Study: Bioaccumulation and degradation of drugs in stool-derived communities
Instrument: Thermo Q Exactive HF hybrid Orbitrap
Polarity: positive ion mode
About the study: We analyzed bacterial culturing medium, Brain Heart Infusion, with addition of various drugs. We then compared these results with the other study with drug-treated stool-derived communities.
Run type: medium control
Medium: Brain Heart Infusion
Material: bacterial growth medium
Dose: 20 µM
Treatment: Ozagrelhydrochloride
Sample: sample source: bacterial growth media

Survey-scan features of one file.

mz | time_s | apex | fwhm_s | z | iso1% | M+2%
236.9705 | 102 | 1.1e6 | 3 | - | - | -
486.1767 | 102 | 8.9e5 | 2 | - | - | -
170.0924 | 102 | 8.0e5 | 4 | - | - | -
277.9970 | 102 | 7.3e5 | 3 | - | - | -
297.1457 | 102 | 4.9e5 | 2 | - | - | -
210.1349 | 102 | 4.2e5 | 2 | - | - | -
182.1037 | 102 | 3.7e5 | 2 | - | - | -
284.1394 | 102 | 1.8e6 | 6 | - | - | -
144.0808 | 102 | 1.8e6 | 3 | - | - | -
254.1233 | 102 | 1.6e6 | 4 | - | - | -
161.1074 | 102 | 1.0e6 | 2 | - | - | -
237.0968 | 102 | 7.3e5 | 2 | - | - | -
259.0789 | 102 | 7.3e5 | 2 | - | - | -
566.0928 | 102 | 6.6e5 | 2 | - | - | -
346.1871 | 102 | 5.8e5 | 4 | - | - | -
301.1546 | 102 | 5.1e5 | 5 | - | - | -
163.0602 | 102 | 4.5e5 | 3 | - | - | -
134.0713 | 102 | 4.2e5 | 5 | - | - | -
115.1232 | 102 | 3.9e5 | 6 | - | - | -
260.1855 | 102 | 3.8e5 | 4 | - | - | -
564.1497 | 102 | 3.4e5 | 2 | - | - | -
163.0867 | 103 | 5.8e5 | 3 | - | - | -
70.0656 | 103 | 4.2e5 | 16 | - | - | -
332.1388 | 103 | 3.7e5 | 2 | - | - | -
101.0343 | 103 | 3.5e5 | 2 | - | - | -
67.0264 | 103 | 3.5e6 | 5 | - | - | -
458.0618 | 103 | 1.3e6 | 2 | - | - | -
124.0758 | 103 | 7.8e5 | 5 | - | - | -
185.1284 | 103 | 6.2e5 | 4 | - | - | -
67.2761 | 103 | 6.1e5 | 5 | - | - | -
149.0234 | 103 | 5.5e5 | 18 | - | - | -
230.1288 | 103 | 4.1e5 | 2 | - | - | -
222.0848 | 103 | 4.0e5 | 3 | - | - | -
178.0728 | 103 | 3.5e5 | 3 | - | - | -
350.1557 | 103 | 7.9e5 | 5 | - | - | -
302.1136 | 103 | 6.3e5 | 4 | - | - | -
319.1616 | 103 | 6.1e5 | 3 | - | - | -
251.1019 | 103 | 3.4e5 | 4 | - | - | -
128.1071 | 104 | 3.3e6 | 4 | - | - | -
87.0921 | 104 | 4.6e5 | 4 | - | - | -
